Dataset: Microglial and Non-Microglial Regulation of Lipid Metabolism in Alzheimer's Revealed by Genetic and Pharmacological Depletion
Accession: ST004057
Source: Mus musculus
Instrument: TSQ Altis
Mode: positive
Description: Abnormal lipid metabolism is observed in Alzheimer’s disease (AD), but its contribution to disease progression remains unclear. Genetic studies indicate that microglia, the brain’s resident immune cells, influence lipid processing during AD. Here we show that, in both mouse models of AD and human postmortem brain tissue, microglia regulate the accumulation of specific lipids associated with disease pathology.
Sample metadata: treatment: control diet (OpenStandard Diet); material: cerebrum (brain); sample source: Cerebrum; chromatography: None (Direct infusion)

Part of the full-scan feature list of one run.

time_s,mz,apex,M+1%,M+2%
6,550.7,2.1e5,-,-
7,967.0,2.6e5,-,-
7,655.9,2.4e5,-,-
9,642.7,2.2e5,-,-
9,919.2,2.0e5,-,-
10,881.0,2.5e5,-,-
11,523.3,2.5e5,-,-
11,906.9,2.4e5,-,-
11,866.0,2.2e5,-,-
11,927.6,2.2e5,-,-
11,993.2,2.0e5,-,-
12,691.7,2.4e5,-,-
12,638.9,2.3e5,-,-
12,923.2,2.3e5,-,-
12,576.1,1.9e5,-,-
12,522.8,1.7e5,-,-
14,978.2,2.5e5,-,-
14,893.2,1.9e5,-,-
15,586.1,1.7e5,-,-
16,542.9,2.4e5,-,-
16,555.4,2.4e5,-,-
16,591.6,2.2e5,-,-
17,686.1,2.1e5,-,-
18,975.0,2.5e5,-,-
18,998.9,2.4e5,-,-
18,656.4,2.2e5,-,-
18,511.7,1.9e5,-,-
18,874.1,1.8e5,-,-
19,868.2,2.5e5,-,-
19,967.8,2.1e5,-,-
20,886.9,2.6e5,-,-
20,935.1,2.5e5,87,-
20,983.2,2.1e5,-,-
20,514.1,2.0e5,-,-
21,643.3,2.5e5,-,-
21,946.0,2.5e5,92,-
21,649.5,2.4e5,-,-
21,650.4,1.8e5,-,-
21,539.6,1.7e5,-,-
22,884.3,2.6e5,-,-
22,889.0,2.4e5,-,-
22,634.3,2.4e5,-,-
22,870.9,2.3e5,-,-
22,618.2,2.0e5,-,-
22,665.0,1.9e5,-,-
22,912.1,1.8e5,-,-
22,546.7,1.7e5,-,-
23,931.7,2.6e5,-,-
23,553.6,2.3e5,-,-
23,542.1,2.0e5,-,-
23,587.7,1.8e5,-,-
23,714.1,1.3e5,-,-
24,938.0,2.2e5,-,-
25,628.2,2.5e5,-,-
25,986.2,2.2e5,-,-
25,635.9,2.0e5,-,-
25,586.3,1.8e5,-,-
25,580.7,1.3e5,-,-
26,557.4,2.5e5,-,-
26,955.9,2.5e5,-,-
26,981.3,2.4e5,-,-
26,583.7,2.3e5,-,-
26,599.7,2.1e5,-,-
26,626.8,1.9e5,-,-
26,959.0,1.8e5,-,-
27,654.8,2.3e5,-,-
27,995.7,2.2e5,-,-
27,659.1,1.6e5,-,-
28,567.9,2.1e5,-,-
28,636.8,1.7e5,-,-
29,909.9,2.5e5,-,-
29,927.6,2.4e5,-,-
29,921.9,2.3e5,-,-
29,640.5,2.0e5,-,-
29,642.9,1.8e5,-,-
29,559.1,1.8e5,-,-
29,620.0,1.8e5,-,-
30,667.1,2.1e5,-,-
30,514.4,1.7e5,-,-
30,637.9,1.6e5,-,-
31,558.7,2.4e5,-,-
31,932.3,2.3e5,-,-
31,635.3,2.2e5,-,-
31,991.1,2.2e5,-,-
31,604.0,2.1e5,-,-
32,869.2,2.5e5,-,-
32,949.3,2.4e5,-,-
32,985.0,2.1e5,97,-
32,555.8,1.2e5,-,-
34,992.9,2.3e5,-,-
34,615.8,2.2e5,-,-
34,877.2,2.2e5,-,-
34,985.4,2.1e5,99,-
34,588.2,1.7e5,-,-
34,562.3,1.4e5,-,-
35,893.8,2.5e5,-,-
35,980.5,2.4e5,-,-
35,921.1,2.4e5,-,-
35,883.1,2.3e5,-,-
35,677.0,2.2e5,-,-
35,634.0,2.1e5,-,-
36,634.9,2.0e5,-,-
36,552.5,1.9e5,-,-
36,545.8,1.6e5,-,-
37,973.3,2.5e5,-,-
37,917.7,2.4e5,-,-
37,945.2,2.0e5,-,-
37,665.9,1.8e5,-,-
37,540.4,1.6e5,-,-
38,650.7,2.4e5,-,-
38,534.3,2.0e5,-,-
38,557.3,1.9e5,-,-
38,612.3,1.9e5,-,-
38,515.7,1.5e5,-,-
38,584.9,1.5e5,-,-
39,558.3,2.4e5,-,-
39,565.8,2.1e5,-,-
39,703.2,2.0e5,-,-
39,995.4,1.9e5,-,-
39,663.8,1.8e5,-,-
40,922.8,2.6e5,-,-
40,963.0,2.3e5,-,-
41,563.4,2.5e5,-,-
41,618.2,2.1e5,-,-
41,658.0,1.7e5,-,-
41,562.0,1.2e5,-,-
42,667.1,2.5e5,-,-
42,978.6,2.4e5,-,-
42,993.3,2.0e5,-,-
42,576.3,2.0e5,-,-
42,662.8,1.9e5,-,-
42,564.9,1.8e5,-,-
42,513.0,1.5e5,-,-
43,929.0,2.5e5,-,-
43,930.4,2.5e5,-,-
43,947.3,2.4e5,-,-
43,720.1,2.3e5,-,-
44,976.9,2.3e5,-,-
44,592.6,2.2e5,-,-
45,979.4,2.5e5,-,-
45,927.3,1.9e5,-,-
46,918.7,2.6e5,-,-
46,559.7,2.4e5,-,-
46,597.2,2.3e5,-,-
46,668.6,2.0e5,-,-
46,587.9,1.7e5,-,-
47,964.4,2.4e5,-,-
47,948.9,2.2e5,-,-
47,931.1,2.1e5,-,-
47,636.8,2.0e5,-,-
47,890.2,1.9e5,-,-
47,660.1,1.7e5,-,-
48,925.5,2.5e5,-,-
48,981.7,2.5e5,-,-
48,962.0,2.4e5,-,-
48,677.1,2.3e5,-,-
48,558.8,2.3e5,-,-
48,988.3,2.2e5,-,-
48,584.4,2.1e5,-,-
48,557.8,1.8e5,-,-
48,524.2,1.7e5,-,-
49,944.7,2.5e5,-,-
49,956.3,2.5e5,-,-
49,976.5,2.4e5,-,-
49,661.7,2.3e5,-,-
49,958.0,2.3e5,-,-
49,963.5,2.3e5,-,-
49,619.7,2.2e5,-,-
49,541.3,1.9e5,-,-
49,643.0,1.9e5,-,-
49,645.8,1.8e5,-,-
49,512.2,1.7e5,-,-
50,982.2,2.4e5,-,-
50,634.4,2.1e5,-,-
50,620.5,1.9e5,-,-
50,626.3,1.8e5,-,-
51,964.8,2.5e5,-,-
51,536.0,2.4e5,-,-
51,967.2,2.3e5,-,-
51,963.1,2.1e5,-,-
51,513.3,1.6e5,-,-
51,578.2,1.6e5,-,-
51,540.0,1.1e5,-,-
52,927.8,2.5e5,-,-
52,973.5,2.5e5,-,-
52,931.5,2.3e5,-,-
52,507.4,2.2e5,-,-
52,633.8,2.1e5,-,-
52,642.0,2.0e5,-,-
52,564.4,1.6e5,-,-
53,946.3,2.4e5,-,-
53,586.4,2.2e5,-,-
53,552.6,2.0e5,-,-
53,534.3,1.9e5,-,-
53,577.4,1.9e5,-,-
53,657.0,1.4e5,-,-
54,911.8,2.5e5,-,-
54,605.6,2.4e5,-,-
54,991.6,2.4e5,-,-
54,930.0,2.2e5,-,-
54,975.9,1.9e5,-,-
54,666.4,1.9e5,-,-
54,617.8,1.8e5,-,-
54,650.2,1.7e5,-,-
54,522.8,1.3e5,-,-
55,978.8,2.2e5,-,-
55,563.0,1.9e5,-,-
55,551.6,1.8e5,-,-
55,640.4,1.7e5,-,-
56,905.7,2.6e5,-,-
56,951.5,2.4e5,-,-
56,948.0,2.2e5,-,-
56,671.2,1.8e5,-,-
56,672.3,1.6e5,-,-
56,665.8,1.4e5,-,-
57,958.5,2.5e5,-,-
57,982.7,2.4e5,-,-
57,918.3,2.2e5,-,-
57,714.8,1.9e5,-,-
57,597.6,1.7e5,-,-
57,664.6,1.7e5,-,-
58,977.8,2.1e5,-,-
58,932.9,2.1e5,-,-
58,635.0,2.1e5,-,-
58,560.8,2.0e5,-,-
58,892.0,1.9e5,-,-
58,555.2,1.7e5,-,-
58,500.4,1.1e5,-,-
59,997.0,2.1e5,-,-
59,543.5,1.6e5,-,-
60,974.0,2.5e5,-,-
60,983.0,2.5e5,-,-
60,997.9,2.3e5,-,-
60,608.9,2.0e5,-,-
60,637.9,1.7e5,-,-
60,648.1,1.6e5,-,-
60,994.0,1.5e5,-,-
301,945.1,2.1e5,-,-
301,686.0,1.8e5,-,-
302,677.7,2.6e5,-,-
302,948.9,2.5e5,-,-
302,980.8,2.5e5,-,-
302,925.2,2.4e5,-,-
302,910.3,2.2e5,-,-
302,965.4,2.1e5,-,-
302,964.3,2.0e5,-,-
302,888.0,1.8e5,-,-
303,951.1,2.0e5,-,-
303,720.7,1.6e5,-,-
304,986.8,2.6e5,-,-
304,603.2,2.1e5,-,-
305,907.2,2.2e5,-,-
305,620.4,1.8e5,-,-
305,889.4,2.6e5,-,-
305,650.5,1.6e5,-,-
305,636.4,1.4e5,-,-
306,645.0,2.1e5,-,-
306,876.1,2.1e5,-,-
306,715.0,2.0e5,-,-
306,685.1,1.5e5,-,-
306,620.1,1.3e5,-,-
307,715.9,2.6e5,-,-
307,985.4,2.5e5,-,-
307,934.7,2.5e5,-,-
307,718.2,2.5e5,-,-
307,912.1,2.4e5,-,-
307,984.5,2.4e5,-,-
307,958.1,1.9e5,-,-
307,634.7,1.4e5,-,-
308,910.9,2.2e5,-,-
308,853.2,2.1e5,-,-
308,622.7,1.7e5,-,-
309,939.7,2.4e5,-,-
309,975.0,2.3e5,-,-
309,627.1,2.0e5,-,-
309,978.5,2.6e5,-,-
309,923.0,2.4e5,-,-
309,875.4,2.2e5,-,-
309,982.0,2.0e5,-,-
309,642.7,1.4e5,-,-
310,930.5,2.3e5,-,-
310,933.9,2.0e5,-,-
310,947.3,2.0e5,-,-
310,917.0,2.0e5,-,-
310,668.6,2.0e5,-,-
310,991.7,1.9e5,-,-
310,616.2,1.7e5,-,-
311,935.2,2.5e5,-,-
311,971.6,2.5e5,-,-
311,925.6,2.4e5,80,-
311,993.0,2.4e5,-,-
311,645.8,2.3e5,-,-
311,921.2,2.2e5,-,-
311,665.9,1.5e5,-,-
312,714.1,2.5e5,-,-
312,948.1,2.1e5,-,-
312,625.9,1.3e5,-,-
313,868.2,2.5e5,-,-
313,951.8,2.3e5,-,-
313,959.5,2.2e5,-,-
313,646.8,2.0e5,-,-
313,983.4,1.8e5,-,-
313,720.9,2.5e5,-,-
313,956.6,2.3e5,-,-
313,711.9,2.3e5,-,-
313,639.1,2.0e5,-,-
313,628.6,2.0e5,-,-
313,964.2,1.8e5,-,-
313,678.3,1.8e5,-,-
313,619.7,1.8e5,-,-
314,949.1,2.3e5,-,-
314,640.9,1.8e5,-,-
314,862.0,1.8e5,-,-
315,950.3,2.5e5,-,-
316,918.1,2.5e5,-,-
316,628.9,2.3e5,-,-
316,704.8,2.3e5,-,-
317,667.8,2.2e5,-,-
317,613.1,2.0e5,-,-
317,929.9,2.6e5,-,-
317,936.4,2.5e5,-,-
317,932.9,2.3e5,-,-
317,611.3,1.9e5,-,-
317,859.9,1.7e5,-,-
317,612.5,1.6e5,-,-
317,649.7,1.5e5,-,-
318,687.0,2.5e5,-,-
318,875.9,2.0e5,-,-
318,686.0,1.9e5,-,-
318,660.2,1.9e5,-,-
319,975.9,2.3e5,-,-
319,642.3,2.1e5,-,-
320,970.7,2.4e5,-,-
320,961.8,2.3e5,-,-
321,944.4,2.5e5,60,-
321,924.8,2.4e5,-,-
321,880.2,2.3e5,-,-
321,617.1,1.9e5,-,-
321,662.4,1.9e5,-,-
321,678.3,2.1e5,-,-
321,644.9,2.1e5,-,-
321,618.1,1.9e5,-,-
321,913.1,1.8e5,-,-
322,908.3,2.5e5,-,-
322,973.7,2.3e5,-,-
322,948.6,2.2e5,-,-
322,926.5,2.1e5,-,-
322,650.2,1.5e5,-,-
323,969.0,2.5e5,-,-
323,657.0,1.8e5,-,-
324,979.0,2.4e5,92,-
324,657.3,2.3e5,-,-
324,991.4,2.3e5,-,-
324,891.2,2.1e5,-,-
324,672.3,1.9e5,-,-
325,703.5,2.6e5,-,-
325,905.4,2.5e5,-,-
325,603.1,2.3e5,-,-
325,987.7,2.3e5,-,-
325,962.9,2.2e5,-,-
325,602.3,2.1e5,-,-
325,638.0,1.8e5,-,-
325,638.8,1.8e5,-,-
325,640.2,1.8e5,-,-
325,632.3,1.6e5,-,-
325,715.8,1.5e5,-,-
325,635.6,2.5e5,-,-
325,921.8,2.4e5,-,-
325,883.3,2.2e5,-,-
325,944.1,2.2e5,-,-
325,988.3,2.2e5,-,-
325,721.7,2.1e5,-,-
325,713.0,2.0e5,-,-
325,664.7,1.8e5,-,-
325,643.0,1.5e5,-,-
326,992.1,2.4e5,-,-
326,996.4,2.2e5,-,-
326,926.2,1.9e5,-,-
326,611.5,1.9e5,-,-
327,877.0,2.2e5,-,-
327,941.0,2.2e5,-,-
327,678.8,1.4e5,-,-
328,905.6,2.5e5,-,-
328,981.6,2.5e5,-,-
328,924.1,2.4e5,-,-
328,671.0,1.9e5,-,-
329,933.2,2.4e5,-,-
329,886.1,2.1e5,-,-
329,636.5,1.8e5,-,-
329,977.9,1.6e5,-,-
329,703.9,1.6e5,-,-
330,955.9,2.5e5,-,-
330,948.9,2.2e5,-,-
330,611.0,1.8e5,-,-
331,713.9,2.3e5,-,-
331,919.0,2.3e5,-,-
331,922.3,2.2e5,-,-
332,959.0,2.5e5,97,-
332,951.1,2.4e5,-,-
332,617.4,2.3e5,-,-
